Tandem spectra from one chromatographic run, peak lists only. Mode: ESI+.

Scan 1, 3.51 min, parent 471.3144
m=113.060 i=37
m=119.088 i=22
m=121.102 i=18
m=133.103 i=35
m=135.117 i=17
m=145.100 i=33
m=161.132 i=26
m=163.110 i=16
m=177.164 i=20
m=187.150 i=25
m=189.162 i=25
m=201.165 i=30
m=205.160 i=27
m=407.331 i=29
m=425.343 i=16
m=435.306 i=21
m=453.304 i=29
m=471.310 i=100

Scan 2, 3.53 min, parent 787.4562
m=152.108 i=21
m=171.113 i=31
m=199.109 i=17
m=214.118 i=22
m=242.115 i=66
m=270.182 i=14
m=275.140 i=57
m=332.196 i=20
m=341.183 i=54
m=350.208 i=55
m=355.232 i=17
m=360.192 i=100
m=361.193 i=18
m=445.245 i=74
m=446.249 i=26
m=544.316 i=36
m=681.397 i=16
m=690.381 i=29

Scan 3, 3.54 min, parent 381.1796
m=119.086 i=32
m=133.100 i=42
m=134.979 i=66
m=152.990 i=100
m=155.075 i=30
m=171.000 i=44
m=171.078 i=41
m=212.995 i=69
m=233.157 i=41
m=242.162 i=71
m=251.165 i=44
m=263.156 i=45
m=272.163 i=67
m=281.168 i=46
m=294.157 i=46
m=303.168 i=33
m=342.168 i=47
m=351.176 i=40

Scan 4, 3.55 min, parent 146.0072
m=71.927 i=6
m=77.985 i=11
m=80.995 i=9
m=86.992 i=56
m=88.893 i=8
m=90.944 i=6
m=95.008 i=100
m=95.999 i=98
m=97.002 i=16
m=99.003 i=7
m=102.950 i=8
m=104.015 i=71
m=105.013 i=10
m=108.992 i=12
m=117.073 i=13
m=118.082 i=11
m=125.014 i=19
m=132.926 i=6

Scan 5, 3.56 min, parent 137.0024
m=73.978 i=9
m=77.985 i=7
m=78.996 i=8
m=79.113 i=2
m=86.002 i=3
m=86.992 i=85
m=87.067 i=4
m=87.998 i=7
m=95.009 i=100
m=95.919 i=4
m=95.999 i=49
m=96.997 i=4
m=101.972 i=8
m=103.993 i=5
m=104.015 i=38
m=107.993 i=3
m=116.008 i=17
m=125.009 i=4

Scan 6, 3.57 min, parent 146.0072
m=77.988 i=31
m=80.013 i=19
m=85.869 i=19
m=86.992 i=72
m=87.997 i=15
m=90.948 i=31
m=94.071 i=15
m=95.008 i=100
m=95.997 i=24
m=100.982 i=22
m=104.001 i=18
m=104.017 i=63
m=105.046 i=12
m=108.013 i=18
m=109.995 i=13
m=116.006 i=13
m=118.928 i=13
m=134.920 i=18

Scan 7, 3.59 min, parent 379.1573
m=129.068 i=18
m=144.057 i=30
m=145.061 i=17
m=149.062 i=25
m=155.085 i=26
m=159.081 i=35
m=163.040 i=14
m=168.053 i=18
m=173.058 i=23
m=173.137 i=16
m=183.079 i=68
m=189.169 i=14
m=203.104 i=27
m=207.099 i=14
m=219.103 i=100
m=224.148 i=16
m=236.131 i=13
m=328.124 i=16

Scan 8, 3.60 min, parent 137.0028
m=76.998 i=4
m=77.986 i=35
m=86.004 i=44
m=86.992 i=100
m=87.999 i=10
m=95.009 i=85
m=95.998 i=42
m=97.004 i=14
m=98.001 i=4
m=98.982 i=5
m=99.003 i=8
m=102.947 i=4
m=104.014 i=56
m=107.000 i=5
m=108.010 i=5
m=115.986 i=5
m=116.005 i=22
m=120.001 i=4

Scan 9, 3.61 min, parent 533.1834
m=269.071 i=8
m=285.038 i=14
m=315.085 i=31
m=327.090 i=25
m=351.086 i=12
m=373.065 i=10
m=401.064 i=8
m=415.074 i=11
m=431.108 i=22
m=432.115 i=15
m=443.071 i=8
m=443.115 i=14
m=455.274 i=10
m=473.121 i=20
m=473.162 i=35
m=474.154 i=8
m=515.170 i=100
m=516.183 i=13

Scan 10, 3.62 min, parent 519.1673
m=177.090 i=4
m=203.138 i=2
m=212.042 i=3
m=247.127 i=2
m=257.044 i=2
m=258.071 i=2
m=259.060 i=2
m=285.038 i=4
m=285.108 i=2
m=286.048 i=58
m=287.052 i=9
m=287.111 i=2
m=300.069 i=4
m=301.006 i=3
m=301.071 i=100
m=302.076 i=16
m=479.185 i=3
m=519.169 i=3

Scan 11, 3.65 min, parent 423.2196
m=107.047 i=19
m=121.065 i=41
m=149.061 i=100
m=195.081 i=16
m=205.122 i=14
m=209.096 i=21
m=219.105 i=16
m=223.075 i=18
m=257.152 i=22
m=265.084 i=93
m=307.097 i=23
m=307.134 i=73
m=311.162 i=31
m=349.143 i=65
m=350.151 i=14
m=363.190 i=24
m=381.213 i=17
m=423.217 i=42

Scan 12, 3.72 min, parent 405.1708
m=77.004 i=9
m=91.044 i=11
m=116.995 i=9
m=134.973 i=10
m=137.012 i=11
m=141.069 i=9
m=166.060 i=13
m=171.005 i=10
m=179.128 i=11
m=192.038 i=11
m=199.093 i=12
m=279.176 i=9
m=291.174 i=14
m=326.158 i=12
m=327.271 i=10
m=389.129 i=13
m=389.219 i=9
m=405.167 i=100

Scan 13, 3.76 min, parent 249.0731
m=115.059 i=7
m=131.086 i=8
m=141.023 i=19
m=141.067 i=9
m=144.058 i=18
m=152.063 i=6
m=153.070 i=6
m=155.088 i=11
m=157.066 i=12
m=159.034 i=22
m=165.071 i=12
m=168.058 i=18
m=177.044 i=46
m=183.080 i=20
m=188.927 i=9
m=195.055 i=100
m=219.035 i=9
m=237.048 i=24

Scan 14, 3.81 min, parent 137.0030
m=73.978 i=7
m=77.987 i=18
m=85.998 i=16
m=86.992 i=60
m=87.021 i=5
m=87.876 i=3
m=87.927 i=3
m=87.973 i=5
m=91.984 i=3
m=95.010 i=100
m=95.999 i=61
m=97.003 i=10
m=98.001 i=3
m=99.008 i=5
m=104.017 i=42
m=107.001 i=7
m=116.006 i=19
m=118.947 i=4

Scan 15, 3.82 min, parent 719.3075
m=105.033 i=100
m=109.067 i=15
m=161.097 i=20
m=167.093 i=15
m=187.111 i=16
m=195.108 i=15
m=223.122 i=18
m=225.173 i=20
m=227.139 i=19
m=234.151 i=16
m=248.185 i=18
m=249.162 i=15
m=295.172 i=50
m=296.147 i=15
m=313.177 i=21
m=355.188 i=17
m=423.264 i=17
m=581.217 i=15

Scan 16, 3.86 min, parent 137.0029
m=77.986 i=28
m=86.003 i=32
m=86.992 i=100
m=87.020 i=4
m=87.929 i=6
m=87.992 i=13
m=95.009 i=80
m=95.979 i=6
m=96.000 i=62
m=97.005 i=4
m=99.009 i=5
m=100.991 i=5
m=103.879 i=4
m=104.014 i=32
m=105.010 i=6
m=106.003 i=4
m=116.007 i=8
m=125.010 i=7

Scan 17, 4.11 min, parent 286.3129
m=105.070 i=66
m=107.077 i=73
m=126.061 i=100
m=157.969 i=95
m=163.134 i=62
m=170.909 i=65
m=174.948 i=49
m=241.154 i=35
m=269.141 i=69

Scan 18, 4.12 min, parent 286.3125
m=85.102 i=18
m=119.063 i=12
m=131.001 i=9
m=159.115 i=12
m=175.009 i=14
m=191.997 i=8
m=286.311 i=100

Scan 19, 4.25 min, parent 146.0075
m=79.020 i=21
m=86.991 i=61
m=87.929 i=25
m=95.009 i=100
m=95.997 i=25
m=114.990 i=42
m=116.004 i=59
m=116.111 i=36
m=122.968 i=15
m=125.961 i=24
m=134.915 i=31
m=135.941 i=18

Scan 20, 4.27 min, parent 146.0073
m=70.978 i=24
m=71.938 i=20
m=80.012 i=35
m=86.981 i=24
m=86.996 i=32
m=91.056 i=26
m=95.016 i=43
m=96.000 i=100
m=104.012 i=30
m=116.006 i=21

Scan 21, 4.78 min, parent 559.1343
m=85.104 i=7
m=123.120 i=10
m=156.975 i=8
m=177.037 i=6
m=201.168 i=15
m=219.070 i=7
m=228.945 i=12
m=261.219 i=7
m=274.915 i=10
m=305.134 i=7
m=350.379 i=7
m=357.065 i=8
m=359.194 i=10
m=375.967 i=7
m=391.164 i=7
m=425.150 i=9
m=465.142 i=6
m=559.135 i=100

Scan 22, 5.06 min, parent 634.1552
m=82.946 i=1
m=92.063 i=2
m=184.932 i=1
m=223.090 i=1
m=228.036 i=1
m=241.187 i=1
m=269.999 i=1
m=270.234 i=1
m=291.985 i=1
m=425.273 i=1
m=455.248 i=1
m=565.425 i=1
m=595.004 i=1
m=617.435 i=1
m=618.385 i=1
m=619.305 i=1
m=619.446 i=1
m=634.154 i=100

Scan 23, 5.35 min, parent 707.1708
m=152.952 i=1
m=164.092 i=1
m=167.058 i=1
m=168.065 i=1
m=190.900 i=1
m=224.065 i=1
m=225.045 i=1
m=227.041 i=3
m=301.055 i=1
m=303.055 i=1
m=360.070 i=1
m=361.028 i=1
m=362.026 i=1
m=371.841 i=1
m=373.106 i=1
m=391.095 i=1
m=427.758 i=1
m=707.172 i=100

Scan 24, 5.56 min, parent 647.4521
m=80.946 i=1
m=405.188 i=1
m=423.199 i=2
m=424.200 i=1
m=517.313 i=1
m=525.986 i=1
m=535.331 i=11
m=536.326 i=2
m=537.330 i=1
m=647.451 i=100

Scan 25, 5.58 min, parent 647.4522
m=183.949 i=1
m=205.121 i=1
m=232.974 i=1
m=248.910 i=1
m=278.169 i=1
m=293.063 i=1
m=311.072 i=1
m=405.189 i=1
m=423.197 i=4
m=424.204 i=1
m=479.370 i=1
m=517.312 i=1
m=535.239 i=1
m=535.326 i=13
m=536.324 i=3
m=537.332 i=1
m=647.453 i=100

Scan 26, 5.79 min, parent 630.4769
m=92.059 i=7
m=93.070 i=7
m=99.044 i=12
m=100.079 i=9
m=145.102 i=7
m=268.313 i=13
m=280.300 i=9
m=282.051 i=8
m=282.309 i=8
m=299.053 i=12
m=299.318 i=7
m=305.945 i=8
m=337.102 i=7
m=366.338 i=13
m=384.349 i=100
m=385.353 i=29
m=395.954 i=8
m=630.473 i=76

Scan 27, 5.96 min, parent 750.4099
m=331.147 i=6
m=333.068 i=3
m=387.209 i=3
m=521.218 i=2
m=631.439 i=2
m=693.354 i=13
m=694.355 i=6
m=695.354 i=6
m=709.384 i=100
m=710.385 i=36
m=711.385 i=29
m=712.375 i=5

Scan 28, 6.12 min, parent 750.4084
m=331.147 i=5
m=333.065 i=4
m=489.157 i=2
m=637.300 i=3
m=653.328 i=3
m=693.353 i=16
m=694.353 i=5
m=695.353 i=6
m=696.346 i=3
m=709.383 i=100
m=710.386 i=36
m=711.380 i=32
m=712.382 i=6

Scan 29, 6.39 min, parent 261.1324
m=92.947 i=9
m=128.062 i=14
m=146.936 i=7
m=150.113 i=7
m=155.089 i=9
m=158.941 i=10
m=170.996 i=25
m=172.957 i=10
m=190.088 i=9
m=194.012 i=10
m=196.003 i=9
m=220.877 i=8
m=228.903 i=11
m=238.873 i=7
m=243.894 i=9
m=245.150 i=13
m=246.910 i=16
m=261.132 i=100

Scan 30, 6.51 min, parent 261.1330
m=105.031 i=8
m=109.060 i=5
m=118.078 i=4
m=118.977 i=4
m=147.076 i=4
m=147.812 i=5
m=149.064 i=5
m=152.956 i=4
m=161.097 i=12
m=172.955 i=4
m=172.983 i=4
m=176.001 i=7
m=178.095 i=5
m=188.069 i=5
m=189.006 i=6
m=194.011 i=7
m=230.873 i=5
m=261.131 i=100

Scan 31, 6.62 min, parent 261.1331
m=92.951 i=9
m=107.948 i=4
m=116.972 i=3
m=131.050 i=4
m=147.072 i=6
m=158.963 i=3
m=170.991 i=3
m=179.104 i=4
m=180.962 i=3
m=184.935 i=10
m=189.095 i=6
m=190.068 i=3
m=194.012 i=14
m=198.952 i=3
m=210.878 i=4
m=228.060 i=3
m=237.990 i=3
m=261.131 i=100

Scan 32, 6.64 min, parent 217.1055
m=80.947 i=40
m=82.944 i=11
m=217.105 i=100

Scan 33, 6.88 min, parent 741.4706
m=147.118 i=6
m=307.108 i=8
m=327.078 i=19
m=383.143 i=37
m=384.148 i=11
m=439.150 i=6
m=439.204 i=69
m=440.206 i=15
m=495.267 i=91
m=496.275 i=27
m=551.331 i=51
m=552.331 i=11
m=607.392 i=60
m=608.395 i=24
m=609.405 i=8
m=663.459 i=100
m=664.459 i=44
m=685.447 i=8

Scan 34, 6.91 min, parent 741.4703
m=251.044 i=7
m=307.110 i=5
m=327.083 i=15
m=383.143 i=29
m=384.148 i=7
m=439.158 i=7
m=439.206 i=53
m=440.198 i=9
m=495.266 i=77
m=496.269 i=20
m=551.331 i=50
m=552.337 i=23
m=607.396 i=66
m=608.401 i=22
m=663.452 i=100
m=664.464 i=26
m=665.468 i=5
m=685.443 i=10

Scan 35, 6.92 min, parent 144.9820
m=93.966 i=7
m=98.950 i=11
m=103.952 i=6
m=108.936 i=2
m=116.961 i=3
m=118.939 i=4
m=121.944 i=6
m=121.966 i=100
m=131.962 i=28

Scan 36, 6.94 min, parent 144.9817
m=80.937 i=6
m=98.948 i=3
m=121.966 i=100
m=123.969 i=20
m=131.959 i=30
m=144.984 i=4

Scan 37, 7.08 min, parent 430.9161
m=90.978 i=76
m=107.087 i=7
m=108.990 i=11
m=127.037 i=10
m=146.938 i=6
m=158.965 i=72
m=160.970 i=6
m=161.020 i=7
m=205.058 i=9
m=215.100 i=6
m=226.951 i=100
m=295.087 i=9
m=296.110 i=8
m=311.295 i=9
m=362.994 i=6
m=365.021 i=9
m=371.253 i=7
m=401.303 i=6

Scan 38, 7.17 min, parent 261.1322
m=91.051 i=3
m=92.949 i=5
m=107.045 i=4
m=116.969 i=2
m=124.934 i=3
m=132.054 i=2
m=134.934 i=2
m=147.077 i=3
m=152.983 i=3
m=154.952 i=3
m=161.099 i=5
m=170.998 i=11
m=172.989 i=2
m=176.104 i=3
m=202.099 i=2
m=210.878 i=6
m=228.897 i=7
m=261.131 i=100

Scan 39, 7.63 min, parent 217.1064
m=80.945 i=15
m=82.943 i=6
m=148.087 i=5
m=176.120 i=5
m=217.103 i=100

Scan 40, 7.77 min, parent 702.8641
m=90.977 i=46
m=156.987 i=3
m=158.964 i=38
m=226.952 i=100
m=227.957 i=7
m=294.940 i=12
m=362.927 i=39
m=430.912 i=28
m=431.921 i=4
m=498.901 i=4
m=566.885 i=2

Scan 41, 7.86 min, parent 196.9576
m=72.938 i=13
m=86.946 i=10
m=90.948 i=23
m=108.956 i=9
m=112.955 i=11
m=114.940 i=10
m=117.937 i=31
m=120.942 i=12
m=128.021 i=12
m=134.958 i=100
m=135.953 i=10
m=141.901 i=10
m=149.959 i=11
m=150.949 i=18
m=150.975 i=12
m=152.968 i=18
m=174.881 i=10
m=186.997 i=17

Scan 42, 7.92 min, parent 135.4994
m=71.928 i=11
m=72.931 i=18
m=77.986 i=11
m=86.006 i=18
m=86.991 i=74
m=87.932 i=19
m=90.948 i=51
m=94.994 i=24
m=95.008 i=35
m=95.999 i=100
m=97.008 i=8
m=104.013 i=90
m=105.012 i=16
m=107.002 i=25
m=108.958 i=11
m=116.908 i=15
m=118.942 i=13
m=126.968 i=17

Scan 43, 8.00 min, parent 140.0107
m=78.995 i=18
m=80.991 i=10
m=86.003 i=13
m=87.994 i=21
m=97.006 i=100
m=99.003 i=81
m=104.014 i=9
m=106.013 i=13
m=106.975 i=12
m=107.965 i=9
m=110.011 i=16
m=113.990 i=8
m=116.941 i=8
m=124.966 i=37
m=125.973 i=30
m=127.954 i=7
m=128.005 i=8
m=131.992 i=7

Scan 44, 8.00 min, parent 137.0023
m=76.999 i=8
m=77.986 i=23
m=86.002 i=23
m=86.992 i=62
m=87.928 i=6
m=87.998 i=3
m=95.009 i=100
m=95.998 i=59
m=97.004 i=10
m=99.008 i=5
m=100.942 i=3
m=102.952 i=4
m=104.014 i=31
m=105.016 i=2
m=108.013 i=3
m=116.007 i=12
m=118.949 i=3
m=125.012 i=8

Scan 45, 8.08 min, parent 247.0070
m=90.902 i=12
m=97.009 i=5
m=125.000 i=24
m=125.972 i=6
m=127.990 i=5
m=140.996 i=15
m=143.013 i=44
m=143.983 i=37
m=153.895 i=14
m=159.008 i=100
m=168.919 i=17
m=168.992 i=28
m=171.907 i=25
m=171.982 i=4
m=185.013 i=4
m=186.929 i=34
m=187.003 i=62
m=189.914 i=5

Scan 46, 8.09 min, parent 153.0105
m=72.936 i=20
m=78.995 i=39
m=79.020 i=25
m=87.905 i=18
m=90.948 i=40
m=97.008 i=100
m=101.014 i=30
m=104.996 i=24
m=108.957 i=13
m=108.991 i=23
m=110.019 i=20
m=118.018 i=18
m=122.970 i=16
m=123.008 i=27
m=139.000 i=13
m=140.978 i=22
m=141.017 i=26
m=141.985 i=12

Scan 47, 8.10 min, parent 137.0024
m=73.924 i=4
m=76.995 i=11
m=77.986 i=27
m=78.991 i=5
m=86.002 i=44
m=86.992 i=90
m=87.995 i=10
m=95.008 i=100
m=95.999 i=62
m=97.001 i=8
m=99.005 i=6
m=99.934 i=5
m=104.014 i=52
m=108.011 i=3
m=108.998 i=3
m=116.004 i=18
m=116.996 i=4
m=125.013 i=12

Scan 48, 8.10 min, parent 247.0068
m=90.904 i=12
m=97.007 i=3
m=99.004 i=4
m=109.978 i=3
m=125.003 i=18
m=140.997 i=11
m=143.012 i=38
m=143.984 i=20
m=153.895 i=15
m=159.008 i=100
m=168.918 i=21
m=168.993 i=35
m=171.905 i=18
m=186.930 i=21
m=186.973 i=4
m=187.002 i=64
m=189.915 i=5
m=204.942 i=8

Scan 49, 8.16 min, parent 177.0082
m=76.997 i=8
m=86.003 i=31
m=87.000 i=13
m=95.009 i=100
m=96.007 i=30
m=97.002 i=10
m=104.015 i=52
m=105.012 i=13
m=106.012 i=4
m=108.007 i=7
m=108.992 i=5
m=116.006 i=25
m=117.004 i=14
m=118.002 i=8
m=125.012 i=17
m=146.009 i=5
m=147.006 i=8
m=174.985 i=3

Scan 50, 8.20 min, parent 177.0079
m=76.996 i=9
m=77.996 i=6
m=86.002 i=29
m=86.995 i=18
m=87.998 i=10
m=95.009 i=100
m=96.006 i=41
m=97.003 i=7
m=104.014 i=54
m=105.011 i=12
m=108.994 i=10
m=116.006 i=20
m=117.005 i=24
m=118.002 i=9
m=125.010 i=16
m=126.010 i=8
m=146.007 i=6
m=147.006 i=9

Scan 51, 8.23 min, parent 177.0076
m=76.998 i=10
m=86.002 i=19
m=86.990 i=5
m=87.995 i=8
m=95.009 i=100
m=96.006 i=28
m=97.005 i=8
m=104.014 i=32
m=105.011 i=14
m=106.012 i=5
m=108.994 i=9
m=116.006 i=17
m=117.003 i=9
m=117.999 i=9
m=125.011 i=7
m=126.010 i=9
m=147.008 i=6
m=174.987 i=4

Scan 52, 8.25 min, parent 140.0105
m=78.996 i=42
m=80.991 i=6
m=90.981 i=13
m=97.007 i=100
m=99.003 i=56
m=101.992 i=6
m=104.964 i=12
m=105.014 i=8
m=106.955 i=15
m=107.010 i=10
m=108.970 i=5
m=110.010 i=13
m=117.018 i=11
m=122.966 i=5
m=124.965 i=45
m=124.988 i=9
m=126.984 i=5
m=127.972 i=5

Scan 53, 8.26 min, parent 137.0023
m=77.009 i=3
m=77.983 i=12
m=79.016 i=3
m=86.002 i=13
m=86.993 i=49
m=87.993 i=3
m=95.009 i=76
m=95.999 i=100
m=97.000 i=4
m=100.020 i=5
m=102.954 i=3
m=104.015 i=65
m=105.939 i=4
m=107.992 i=10
m=108.011 i=5
m=116.006 i=18
m=118.944 i=4
m=125.011 i=8

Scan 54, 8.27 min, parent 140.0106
m=78.976 i=13
m=78.997 i=100
m=80.987 i=44
m=81.016 i=12
m=86.990 i=15
m=92.989 i=13
m=97.006 i=82
m=99.005 i=92
m=101.994 i=33
m=106.954 i=11
m=115.018 i=23
m=117.012 i=12
m=122.969 i=12
m=123.976 i=14
m=124.965 i=46
m=125.002 i=12
m=125.967 i=19
m=131.990 i=13

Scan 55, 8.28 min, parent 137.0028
m=77.986 i=17
m=86.002 i=28
m=86.992 i=76
m=95.010 i=100
m=95.998 i=52
m=96.084 i=6
m=96.135 i=3
m=97.003 i=28
m=98.983 i=8
m=102.949 i=11
m=104.014 i=60
m=106.970 i=7
m=116.008 i=38
m=125.008 i=11

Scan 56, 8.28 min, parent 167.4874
m=90.947 i=31
m=92.993 i=17
m=95.012 i=16
m=97.009 i=13
m=100.001 i=47
m=100.991 i=20
m=101.998 i=45
m=102.970 i=15
m=108.017 i=17
m=108.958 i=18
m=109.007 i=18
m=122.999 i=14
m=123.991 i=17
m=134.920 i=29
m=134.957 i=100
m=138.017 i=28
m=152.968 i=34
m=155.025 i=13

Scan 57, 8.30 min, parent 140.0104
m=78.997 i=35
m=79.014 i=5
m=80.990 i=12
m=88.991 i=13
m=97.008 i=100
m=99.003 i=52
m=101.008 i=5
m=104.960 i=5
m=106.980 i=5
m=109.980 i=7
m=110.008 i=5
m=116.963 i=5
m=117.002 i=6
m=124.965 i=16
m=125.957 i=5
m=125.974 i=9
m=127.972 i=6
m=135.955 i=4

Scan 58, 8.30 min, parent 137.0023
m=71.007 i=3
m=77.986 i=17
m=79.018 i=3
m=83.082 i=5
m=86.003 i=13
m=86.992 i=100
m=91.986 i=4
m=95.008 i=83
m=95.964 i=4
m=95.998 i=84
m=97.994 i=5
m=99.003 i=9
m=100.914 i=4
m=104.014 i=24
m=108.017 i=4
m=116.006 i=32
m=116.995 i=7
m=118.951 i=9

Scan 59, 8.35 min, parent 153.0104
m=72.935 i=17
m=78.995 i=47
m=79.018 i=14
m=87.906 i=16
m=90.948 i=30
m=97.007 i=100
m=100.945 i=9
m=101.014 i=22
m=104.996 i=19
m=108.958 i=21
m=108.991 i=20
m=110.019 i=10
m=118.019 i=9
m=123.008 i=20
m=138.998 i=12
m=140.981 i=50
m=141.017 i=28
m=141.988 i=40

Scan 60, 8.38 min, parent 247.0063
m=90.903 i=7
m=97.008 i=10
m=125.003 i=17
m=127.992 i=6
m=140.998 i=19
m=143.013 i=52
m=143.984 i=43
m=153.894 i=14
m=159.008 i=100
m=168.916 i=13
m=168.956 i=6
m=168.992 i=21
m=169.924 i=5
m=171.906 i=32
m=171.978 i=8
m=186.928 i=36
m=187.002 i=77
m=204.940 i=5

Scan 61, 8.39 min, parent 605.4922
m=137.924 i=16
m=144.990 i=6
m=152.947 i=49
m=155.933 i=16
m=156.936 i=7
m=170.959 i=81
m=172.957 i=6
m=173.945 i=15
m=188.968 i=15
m=321.926 i=8
m=536.488 i=7
m=545.486 i=100
m=545.957 i=5
m=545.991 i=17
m=546.485 i=12
m=565.962 i=6
m=566.475 i=6
m=575.497 i=11

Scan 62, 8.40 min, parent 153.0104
m=72.937 i=16
m=78.996 i=30
m=79.019 i=20
m=90.948 i=17
m=90.979 i=11
m=97.008 i=100
m=101.015 i=32
m=104.996 i=24
m=108.989 i=11
m=109.012 i=32
m=110.018 i=8
m=118.015 i=29
m=122.968 i=7
m=123.009 i=32
m=138.999 i=12
m=140.982 i=17
m=141.020 i=14
m=141.983 i=13

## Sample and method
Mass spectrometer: Maxis II HD Bruker q-TOF
Preparation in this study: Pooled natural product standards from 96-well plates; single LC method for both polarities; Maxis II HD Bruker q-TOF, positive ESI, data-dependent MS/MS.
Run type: standard
Title: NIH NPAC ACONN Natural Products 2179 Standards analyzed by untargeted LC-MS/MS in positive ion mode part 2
